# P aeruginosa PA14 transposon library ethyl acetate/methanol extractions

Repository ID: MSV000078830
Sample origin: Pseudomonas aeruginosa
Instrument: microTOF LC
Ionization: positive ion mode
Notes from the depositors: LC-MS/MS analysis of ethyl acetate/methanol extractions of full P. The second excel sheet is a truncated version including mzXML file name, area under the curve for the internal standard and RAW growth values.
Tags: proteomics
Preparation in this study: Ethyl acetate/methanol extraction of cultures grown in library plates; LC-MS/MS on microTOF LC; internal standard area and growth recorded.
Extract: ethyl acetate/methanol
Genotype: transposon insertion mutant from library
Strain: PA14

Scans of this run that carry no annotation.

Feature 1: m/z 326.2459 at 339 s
96.0857 ... 57, 153.1224 ... 70, 159.0664 ... 449, 160.0795 ... 82, 172.0762 ... 277, 173.0757 ... 91, 175.0605 ... 79, 184.0739 ... 188, 185.0845 ... 163, 186.0903 ... 134, 198.0788 ... 75, 221.1039 ... 66, 228.1350 ... 61, 229.0410 ... 57, 235.1003 ... 63, 263.1082 ... 36, 273.1383 ... 43, 312.2564 ... 50, 324.2185 ... 79, 326.2489 ... 1000

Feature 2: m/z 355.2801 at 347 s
159.0728 ... 94, 172.0745 ... 295, 173.0705 ... 188, 184.1237 ... 90, 186.0878 ... 77, 187.0240 ... 81, 192.1054 ... 94, 195.1032 ... 90, 211.1346 ... 132, 228.1358 ... 107, 311.1544 ... 141, 311.3007 ... 111, 316.1895 ... 107, 352.1121 ... 107, 352.2871 ... 90, 355.2821 ... 1000

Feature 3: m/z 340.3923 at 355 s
200.1025 ... 67, 202.0549 ... 74, 273.1806 ... 50, 296.1592 ... 56, 324.3620 ... 54, 338.2815 ... 50, 338.4196 ... 67, 340.3929 ... 1000

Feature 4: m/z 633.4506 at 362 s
90.9758 ... 62, 111.0812 ... 70, 153.1241 ... 57, 158.9604 ... 78, 265.1801 ... 65, 299.2055 ... 38, 300.1987 ... 78, 306.1253 ... 73, 337.1425 ... 76, 379.2709 ... 105, 465.3052 ... 70, 575.3061 ... 68, 633.4483 ... 1000

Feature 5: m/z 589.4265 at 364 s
203.1429 ... 70, 211.1240 ... 101, 287.1988 ... 94, 301.2478 ... 70, 303.1537 ... 84, 306.0351 ... 106, 335.2363 ... 50, 376.2531 ... 48, 386.1721 ... 46, 393.1756 ... 55, 447.2767 ... 60, 452.8888 ... 46, 488.2115 ... 84, 506.3056 ... 60, 521.2595 ... 46, 589.4286 ... 1000

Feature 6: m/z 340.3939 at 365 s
111.1212 ... 66, 153.0527 ... 49, 159.0645 ... 42, 175.0600 ... 55, 186.0565 ... 119, 238.1687 ... 47, 289.2876 ... 66, 324.3554 ... 81, 338.2778 ... 47, 340.3897 ... 1000

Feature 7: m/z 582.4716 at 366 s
102.0871 ... 156, 123.1145 ... 121, 211.1241 ... 42, 239.1593 ... 114, 311.2923 ... 521, 312.2926 ... 85, 368.3505 ... 1000, 369.3521 ... 220, 369.8634 ... 42, 370.3448 ... 49, 394.3736 ... 71, 406.3156 ... 47, 411.2307 ... 66, 435.2942 ... 92, 455.2797 ... 45, 479.2532 ... 64, 492.1492 ... 69, 582.4695 ... 194

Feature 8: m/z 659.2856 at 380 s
83.0461 ... 98, 124.9307 ... 108, 274.1713 ... 68, 280.1032 ... 108, 301.1378 ... 68, 305.0886 ... 48, 311.0181 ... 55, 391.1744 ... 75, 475.7160 ... 68, 520.2568 ... 90, 527.1713 ... 60, 581.2375 ... 50, 659.2869 ... 1000

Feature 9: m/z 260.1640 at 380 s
146.0533 ... 68, 147.0618 ... 139, 174.0496 ... 187, 175.0602 ... 184, 176.0230 ... 61, 188.0681 ... 152, 252.7178 ... 74, 258.1375 ... 100, 260.1608 ... 1000

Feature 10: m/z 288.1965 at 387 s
146.0592 ... 212, 147.0640 ... 239, 159.0565 ... 99, 162.0530 ... 113, 174.0494 ... 171, 175.0586 ... 851, 176.0651 ... 135, 186.0533 ... 388, 188.0680 ... 261, 189.0811 ... 144, 231.1676 ... 122, 232.1608 ... 63, 254.1483 ... 153, 256.1643 ... 99, 259.1828 ... 90, 272.2008 ... 140, 273.2073 ... 144, 286.1804 ... 1000

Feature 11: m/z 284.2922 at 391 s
72.0406 ... 78, 83.0868 ... 83, 121.0990 ... 83, 146.0611 ... 71, 158.0614 ... 76, 158.1496 ... 60, 162.0532 ... 71, 174.0581 ... 71, 175.0603 ... 161, 176.0738 ... 60, 184.0711 ... 76, 186.0509 ... 156, 190.0867 ... 65, 201.0772 ... 47, 201.1948 ... 62, 202.0818 ... 45, 214.2199 ... 49, 217.1031 ... 69, 228.2214 ... 67, 242.1302 ... 56, 267.1453 ... 74, 284.2947 ... 1000

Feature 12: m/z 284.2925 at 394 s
81.0716 ... 92, 95.0638 ... 72, 107.0412 ... 76, 109.1016 ... 83, 133.0747 ... 74, 147.0799 ... 70, 153.1242 ... 70, 164.1048 ... 79, 174.0565 ... 74, 175.0609 ... 247, 185.1279 ... 85, 186.0527 ... 366, 188.0684 ... 171, 198.0878 ... 153, 200.0538 ... 90, 200.1927 ... 76, 215.2197 ... 76, 226.0949 ... 398, 227.1016 ... 175, 266.1257 ... 67, 282.1593 ... 139, 284.2966 ... 1000

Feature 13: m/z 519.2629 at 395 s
160.1118 ... 47, 251.1398 ... 80, 258.0253 ... 50, 262.2198 ... 35, 275.1226 ... 46, 284.1616 ... 47, 284.2798 ... 46, 306.1255 ... 42, 315.2259 ... 64, 362.1938 ... 33, 363.1715 ... 107, 364.1675 ... 35, 473.3978 ... 49, 485.3583 ... 33, 503.2141 ... 31, 519.2639 ... 1000

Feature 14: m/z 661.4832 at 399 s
158.9682 ... 85, 175.1276 ... 112, 277.1345 ... 77, 283.2697 ... 59, 306.2029 ... 82, 362.9212 ... 53, 376.2783 ... 66, 385.2212 ... 93, 492.1638 ... 61, 499.2883 ... 51, 520.3001 ... 80, 539.0037 ... 90, 618.4038 ... 53, 659.3435 ... 101, 661.4864 ... 1000

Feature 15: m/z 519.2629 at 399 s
157.0803 ... 375, 202.1451 ... 437, 209.1376 ... 337, 243.1329 ... 263, 261.1777 ... 337, 315.2253 ... 300, 317.2316 ... 287, 363.1568 ... 188, 375.3021 ... 325, 479.2607 ... 1000, 497.2820 ... 487, 517.5092 ... 237

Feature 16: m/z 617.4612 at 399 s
159.1209 ... 69, 219.2119 ... 54, 260.1691 ... 108, 272.1905 ... 52, 275.2806 ... 111, 288.1830 ... 98, 309.1946 ... 50, 310.3055 ... 30, 311.3216 ... 46, 332.2905 ... 76, 357.2845 ... 56, 385.2337 ... 67, 426.2966 ... 43, 497.2914 ... 76, 515.2960 ... 56, 557.3451 ... 46, 615.4799 ... 46, 617.4587 ... 1000

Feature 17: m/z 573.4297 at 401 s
107.0867 ... 68, 115.0732 ... 68, 118.1153 ... 102, 232.9059 ... 55, 282.2837 ... 65, 286.1711 ... 73, 288.1930 ... 151, 290.1776 ... 76, 297.3005 ... 76, 298.2025 ... 97, 301.2262 ... 73, 311.2977 ... 42, 315.2366 ... 78, 529.3015 ... 81, 531.3946 ... 50, 556.5328 ... 68, 570.4535 ... 50, 571.3521 ... 78, 573.4325 ... 1000

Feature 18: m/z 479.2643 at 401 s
236.0978 ... 44, 251.0383 ... 58, 252.0392 ... 55, 308.1133 ... 60, 343.1375 ... 49, 440.4285 ... 55, 479.2631 ... 1000

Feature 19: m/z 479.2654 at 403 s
137.0598 ... 111, 178.0925 ... 104, 191.1779 ... 115, 235.0901 ... 104, 251.0484 ... 100, 266.2811 ... 74, 301.2040 ... 167, 307.1070 ... 96, 308.1003 ... 48, 348.0909 ... 85, 352.1940 ... 100, 364.1731 ... 104, 372.2213 ... 104, 436.2912 ... 107, 437.2657 ... 100, 438.2906 ... 78, 479.2625 ... 1000

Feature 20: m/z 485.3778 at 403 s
122.0966 ... 40, 312.1882 ... 81, 385.2313 ... 63, 415.2870 ... 71, 425.4153 ... 124, 436.3311 ... 51, 466.4326 ... 51, 481.2793 ... 51, 483.2951 ... 71, 483.5053 ... 51, 485.3744 ... 1000

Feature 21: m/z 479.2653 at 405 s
283.2376 ... 39, 305.1442 ... 51, 402.2451 ... 57, 435.2799 ... 30, 438.3307 ... 33, 439.3096 ... 76, 440.3182 ... 70, 464.4798 ... 39, 477.4454 ... 36, 479.2654 ... 1000

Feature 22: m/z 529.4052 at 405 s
123.1063 ... 41, 165.1349 ... 58, 207.1604 ... 58, 511.3533 ... 58, 526.3664 ... 41, 527.2881 ... 47, 529.4047 ... 1000

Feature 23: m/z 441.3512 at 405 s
204.0983 ... 110, 230.1513 ... 90, 253.7219 ... 97, 327.2436 ... 87, 384.2960 ... 74, 401.2788 ... 234, 404.8830 ... 64, 417.2769 ... 77, 422.2789 ... 90, 438.4775 ... 90, 439.3007 ... 197, 441.3480 ... 1000

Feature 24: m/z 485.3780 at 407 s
122.0969 ... 83, 173.0752 ... 95, 183.0947 ... 80, 287.1556 ... 61, 295.2045 ... 64, 315.2588 ... 61, 385.2457 ... 74, 400.2526 ... 71, 482.3000 ... 110, 483.3135 ... 74, 483.4296 ... 40, 485.3779 ... 1000

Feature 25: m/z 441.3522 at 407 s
135.1040 ... 52, 213.1852 ... 42, 238.7395 ... 46, 287.1232 ... 62, 325.1593 ... 46, 357.1273 ... 44, 380.3817 ... 50, 386.2222 ... 74, 397.2486 ... 42, 401.2735 ... 86, 438.2233 ... 50, 438.5004 ... 109, 438.9842 ... 40, 439.2854 ... 44, 439.4384 ... 60, 441.3520 ... 1000

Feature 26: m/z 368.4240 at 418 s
93.0664 ... 55, 97.1000 ... 67, 175.1100 ... 55, 202.0808 ... 57, 240.1790 ... 47, 270.1949 ... 85, 324.3124 ... 126, 327.1731 ... 45, 329.2170 ... 75, 332.0103 ... 75, 366.2864 ... 30, 368.4192 ... 1000

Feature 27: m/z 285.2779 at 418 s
132.0464 ... 68, 133.0518 ... 135, 146.0527 ... 125, 147.0713 ... 100, 158.0607 ... 75, 159.0640 ... 160, 174.0625 ... 125, 175.0600 ... 769, 176.0602 ... 75, 184.0751 ... 75, 186.0524 ... 1000, 187.0572 ... 85, 188.0712 ... 334, 198.0866 ... 117, 199.0926 ... 174, 200.0705 ... 114, 202.0718 ... 110, 214.0790 ... 128, 216.0889 ... 85, 218.1082 ... 110, 230.1890 ... 107, 245.1438 ... 75

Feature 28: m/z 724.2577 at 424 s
667.1982 ... 113, 668.2092 ... 41, 669.1975 ... 47, 683.2310 ... 1000, 684.2336 ... 222, 685.2271 ... 351, 686.2303 ... 68

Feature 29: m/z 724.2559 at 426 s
333.0339 ... 86, 359.0467 ... 59, 399.0865 ... 44, 415.1133 ... 68, 417.1005 ... 51, 627.1678 ... 44, 667.2050 ... 200, 669.1978 ... 52, 683.2334 ... 1000, 684.2367 ... 419, 685.2298 ... 292, 686.2341 ... 54

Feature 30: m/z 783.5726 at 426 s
301.1422 ... 49, 393.2967 ... 1000, 394.3013 ... 215, 413.2648 ... 652, 414.2697 ... 156

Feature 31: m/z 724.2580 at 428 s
223.0499 ... 66, 226.9540 ... 78, 271.1108 ... 42, 286.1765 ... 41, 335.0490 ... 46, 387.3246 ... 76, 399.0730 ... 130, 415.1144 ... 72, 433.1149 ... 78, 526.2395 ... 42, 549.2149 ... 53, 627.1716 ... 56, 628.1747 ... 49, 667.2028 ... 216, 668.2004 ... 99, 669.1901 ... 152, 683.2377 ... 1000, 684.2337 ... 314, 685.2378 ... 473, 686.2332 ... 101, 687.2507 ... 64, 702.2327 ... 42

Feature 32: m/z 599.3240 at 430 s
258.1504 ... 11, 259.1489 ... 8, 260.1646 ... 188, 261.1677 ... 77, 505.2780 ... 8, 599.3262 ... 1000

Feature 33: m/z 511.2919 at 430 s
172.0865 ... 83, 293.1294 ... 54, 307.2317 ... 57, 367.3082 ... 71, 373.1464 ... 57, 378.1996 ... 66, 424.1959 ... 83, 470.3185 ... 122, 470.4500 ... 85, 508.3073 ... 128, 509.3369 ... 74, 511.2941 ... 1000

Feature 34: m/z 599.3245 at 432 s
235.0492 ... 9, 260.1601 ... 15, 309.1209 ... 6, 599.3225 ... 1000

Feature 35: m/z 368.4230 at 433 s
45.9397 ... 48, 324.3096 ... 110, 325.3268 ... 86, 368.4257 ... 1000

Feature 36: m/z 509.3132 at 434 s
155.0622 ... 1000, 287.1554 ... 442, 344.3541 ... 512, 371.1514 ... 442, 373.1311 ... 465, 427.3361 ... 605, 443.3084 ... 488, 465.3309 ... 837, 469.3750 ... 744, 475.3951 ... 488, 506.5205 ... 907, 507.3178 ... 419

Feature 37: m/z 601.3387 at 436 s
158.9530 ... 24, 194.1340 ... 43, 215.1269 ... 29, 236.1089 ... 24, 241.2296 ... 25, 260.1540 ... 47, 357.2262 ... 37, 366.1728 ... 37, 505.2831 ... 86, 506.2836 ... 38, 507.2706 ... 31, 535.3870 ... 30, 536.3904 ... 28, 543.1436 ... 25, 554.3875 ... 46, 557.3782 ... 29, 559.3213 ... 31, 568.8135 ... 37, 579.4131 ... 25, 581.4402 ... 25, 599.3272 ... 488, 601.3436 ... 1000

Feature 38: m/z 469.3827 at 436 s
156.9822 ... 67, 167.0664 ... 57, 172.1133 ... 41, 177.1590 ... 57, 270.2394 ... 133, 271.2463 ... 47, 286.1754 ... 41, 301.1725 ... 43, 311.3192 ... 59, 341.2762 ... 43, 368.3384 ... 57, 369.3756 ... 39, 380.0239 ... 43, 382.3013 ... 70, 401.3401 ... 43, 426.2726 ... 39, 427.3038 ... 37, 429.3035 ... 74, 440.3506 ... 76, 466.3656 ... 39, 467.3784 ... 61, 469.3889 ... 1000

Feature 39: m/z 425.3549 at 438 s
123.1066 ... 67, 138.0844 ... 74, 383.2978 ... 42, 410.3018 ... 46, 422.3846 ... 42, 423.0661 ... 44, 423.3386 ... 29, 425.3574 ... 1000

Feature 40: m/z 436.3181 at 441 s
160.9590 ... 21, 330.3401 ... 19, 331.3256 ... 29, 351.2159 ... 21, 364.2137 ... 25, 365.2431 ... 22, 371.1508 ... 17, 379.7844 ... 21, 380.2570 ... 133, 381.2659 ... 38, 393.3317 ... 17, 395.3063 ... 23, 401.3237 ... 18, 405.2664 ... 21, 406.2552 ... 26, 420.2889 ... 31, 421.1516 ... 29, 421.2920 ... 43, 422.2905 ... 21, 433.3425 ... 19, 434.3535 ... 33, 436.3124 ... 1000

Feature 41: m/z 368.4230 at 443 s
324.3143 ... 59, 325.3084 ... 80, 355.1301 ... 56, 366.3651 ... 59, 368.4224 ... 1000

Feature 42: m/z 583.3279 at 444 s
173.0753 ... 14, 174.9336 ... 17, 175.1360 ... 20, 209.1468 ... 16, 242.9142 ... 27, 289.8192 ... 16, 369.3489 ... 17, 394.7881 ... 30, 441.2179 ... 17, 483.2669 ... 15, 488.3810 ... 24, 497.2725 ... 150, 498.2748 ... 61, 506.2775 ... 14, 538.4117 ... 15, 539.3248 ... 95, 540.3269 ... 33, 541.3810 ... 15, 557.3599 ... 14, 568.9013 ... 15, 581.4491 ... 14, 583.3255 ... 1000

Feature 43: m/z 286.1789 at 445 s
146.0573 ... 200, 147.0615 ... 57, 148.0707 ... 53, 159.0661 ... 55, 162.0612 ... 53, 170.0529 ... 91, 174.0536 ... 77, 175.0623 ... 206, 186.0571 ... 368, 187.0548 ... 147, 188.0694 ... 262, 192.0602 ... 130, 199.0664 ... 57, 202.0912 ... 85, 214.0891 ... 45, 284.1967 ... 51, 284.2848 ... 60, 286.1758 ... 1000

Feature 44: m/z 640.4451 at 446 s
122.0958 ... 279, 123.0854 ... 63, 124.0916 ... 37, 185.1367 ... 41, 229.1569 ... 45, 245.1853 ... 71, 256.9514 ... 67, 258.1790 ... 56, 260.1492 ... 50, 301.1605 ... 45, 307.1078 ... 39, 391.2257 ... 43, 393.1445 ... 39, 495.2669 ... 63, 516.6003 ... 69, 592.3717 ... 58, 599.3245 ... 184, 600.3226 ... 86, 609.8909 ... 45, 615.6345 ... 69, 637.5185 ... 67, 640.4423 ... 1000

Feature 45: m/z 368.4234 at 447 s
189.0689 ... 51, 208.1162 ... 57, 210.1257 ... 47, 284.2876 ... 61, 285.3018 ... 47, 324.3171 ... 118, 368.4224 ... 1000

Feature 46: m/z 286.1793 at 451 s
130.0631 ... 201, 132.0480 ... 129, 146.0544 ... 313, 147.0672 ... 335, 175.0615 ... 900, 184.0724 ... 263, 186.0555 ... 1000, 187.0594 ... 173, 188.0633 ... 950, 199.0950 ... 201, 200.0864 ... 123, 202.0832 ... 352, 204.1090 ... 140, 219.1004 ... 184, 284.2921 ... 168

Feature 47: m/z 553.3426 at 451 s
122.0909 ... 43, 145.1007 ... 45, 162.9401 ... 56, 260.1609 ... 56, 298.3589 ... 80, 314.2325 ... 54, 369.2050 ... 75, 416.3301 ... 48, 441.2151 ... 146, 459.2366 ... 56, 497.2824 ... 1000, 498.2810 ... 285, 499.2745 ... 60, 509.3268 ... 54, 511.3428 ... 56, 516.3134 ... 43, 520.8715 ... 71, 531.3105 ... 54, 550.3438 ... 69, 550.6202 ... 151, 551.3704 ... 93, 551.6257 ... 82

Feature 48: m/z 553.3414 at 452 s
122.0974 ... 68, 167.0907 ... 65, 238.2583 ... 56, 260.1463 ... 51, 265.9596 ... 46, 273.1281 ... 49, 298.3332 ... 53, 299.3272 ... 49, 359.8566 ... 107, 361.2728 ... 58, 421.2460 ... 66, 441.2139 ... 361, 497.2769 ... 1000, 498.2820 ... 291, 499.2847 ... 140, 505.3617 ... 51, 510.3544 ... 43, 550.6213 ... 261, 551.5008 ... 44, 551.6513 ... 46

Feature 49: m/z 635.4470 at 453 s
122.1045 ... 45, 158.9639 ... 52, 226.9492 ... 217, 255.2276 ... 43, 285.1943 ... 45, 295.1840 ... 56, 296.1924 ... 60, 297.2794 ... 52, 341.2636 ... 43, 342.2889 ... 43, 381.2542 ... 60, 383.1484 ... 41, 497.2836 ... 60, 509.3138 ... 103, 531.3962 ... 45, 538.3988 ... 54, 580.3020 ... 41, 591.3951 ... 41, 596.7552 ... 60, 633.3890 ... 28, 635.4479 ... 1000

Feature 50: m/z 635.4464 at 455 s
154.9666 ... 108, 158.9630 ... 92, 200.9498 ... 68, 226.9482 ... 76, 242.9630 ... 73, 247.1540 ... 62, 255.2360 ... 103, 272.1579 ... 57, 311.3091 ... 92, 324.3200 ... 127, 497.2802 ... 78, 509.3065 ... 111, 511.2936 ... 57, 570.3903 ... 62, 592.4610 ... 78, 619.4639 ... 65, 632.8622 ... 57, 633.5038 ... 59, 635.4413 ... 1000

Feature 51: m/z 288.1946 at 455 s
118.0802 ... 52, 130.0616 ... 58, 133.0445 ... 76, 135.0592 ... 63, 144.0414 ... 73, 146.0564 ... 54, 147.0627 ... 54, 162.0606 ... 43, 172.0699 ... 60, 175.0580 ... 385, 176.0561 ... 63, 184.0789 ... 50, 186.0531 ... 492, 188.1223 ... 65, 201.0763 ... 65, 226.1068 ... 65, 245.1439 ... 43, 264.0380 ... 45, 271.1178 ... 43, 286.1753 ... 432, 288.1919 ... 1000

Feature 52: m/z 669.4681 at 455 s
109.1009 ... 71, 172.1117 ... 121, 212.0692 ... 84, 260.1654 ... 128, 283.2583 ... 313, 294.9301 ... 71, 310.3427 ... 77, 311.2953 ... 620, 312.2846 ... 229, 365.3039 ... 64, 537.4106 ... 135, 631.3972 ... 91, 655.7725 ... 64, 666.6268 ... 74, 667.5128 ... 44, 669.4618 ... 1000

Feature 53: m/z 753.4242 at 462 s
88.1130 ... 56, 90.0900 ... 111, 617.5010 ... 52, 618.4816 ... 125, 685.1509 ... 44, 685.4304 ... 1000, 686.4322 ... 431, 687.4395 ... 173, 706.4200 ... 40

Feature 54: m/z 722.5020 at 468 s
495.2621 ... 126, 685.4341 ... 1000, 686.4259 ... 123

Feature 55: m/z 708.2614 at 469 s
299.0286 ... 83, 333.0630 ... 105, 343.0288 ... 59, 383.0854 ... 140, 385.0847 ... 68, 399.0905 ... 50, 433.1207 ... 63, 461.0593 ... 52, 495.2610 ... 133, 496.2633 ... 86, 551.3234 ... 63, 607.3818 ... 131, 611.1761 ... 58, 635.1677 ... 56, 651.2041 ... 118, 663.4457 ... 76, 667.2368 ... 1000, 668.2446 ... 281, 669.2354 ... 368, 670.2452 ... 52, 671.2162 ... 79, 685.2464 ... 63

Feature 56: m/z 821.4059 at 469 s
158.0964 ... 117, 158.9608 ... 92, 161.1074 ... 466, 162.1069 ... 51, 226.9529 ... 100, 547.2954 ... 51, 598.4075 ... 51, 685.4368 ... 1000, 686.4393 ... 284, 687.4493 ... 75

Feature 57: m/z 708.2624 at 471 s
227.9897 ... 103, 299.0257 ... 267, 315.0435 ... 106, 317.0328 ... 106, 383.0845 ... 125, 404.9975 ... 109, 433.1045 ... 206, 439.2025 ... 242, 495.2630 ... 513, 496.2565 ... 125, 497.2952 ... 97, 514.8752 ... 109, 547.7842 ... 117, 551.3173 ... 320, 552.3194 ... 131, 607.3905 ... 326, 651.2212 ... 164, 663.4501 ... 173, 667.2353 ... 1000, 668.2366 ... 306, 669.2227 ... 504, 670.2256 ... 145

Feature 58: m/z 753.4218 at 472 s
89.1065 ... 77, 90.0900 ... 53, 94.0602 ... 75, 247.1043 ... 53, 300.2527 ... 60, 320.2010 ... 72, 335.0727 ... 68, 347.2462 ... 58, 385.0703 ... 77, 401.0688 ... 58, 531.2170 ... 109, 607.4504 ... 53, 617.4992 ... 68, 653.1909 ... 92, 668.2216 ... 51, 669.2301 ... 92, 685.4330 ... 1000, 686.4431 ... 396, 687.4433 ... 275, 688.4420 ... 85, 703.4351 ... 58, 713.3154 ... 82

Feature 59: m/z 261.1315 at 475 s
147.0725 ... 124, 175.0620 ... 1000, 176.0573 ... 180, 186.0573 ... 197, 188.0712 ... 152, 261.1310 ... 432

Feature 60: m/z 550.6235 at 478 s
90.9764 ... 68, 97.0258 ... 52, 267.2097 ... 68, 269.1305 ... 76, 293.1409 ... 76, 298.2048 ... 71, 298.3448 ... 111, 475.4554 ... 60, 481.2691 ... 52, 507.3579 ... 87, 508.3778 ... 60, 509.3650 ... 65, 510.3859 ... 41, 511.4235 ... 73, 527.3801 ... 54, 533.4284 ... 65, 547.4238 ... 73, 550.6271 ... 1000

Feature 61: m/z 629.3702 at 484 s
208.0897 ... 72, 255.2390 ... 75, 297.2809 ... 61, 302.2140 ... 75, 315.2164 ... 58, 404.9247 ... 78, 584.4581 ... 55, 626.5514 ... 64, 629.3716 ... 1000

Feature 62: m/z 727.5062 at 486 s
122.0957 ... 111, 685.4352 ... 1000, 686.4362 ... 413, 687.4434 ... 148, 727.4980 ... 127

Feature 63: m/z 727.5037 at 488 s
685.4334 ... 1000, 686.4428 ... 479, 687.4482 ... 131, 727.4996 ... 77
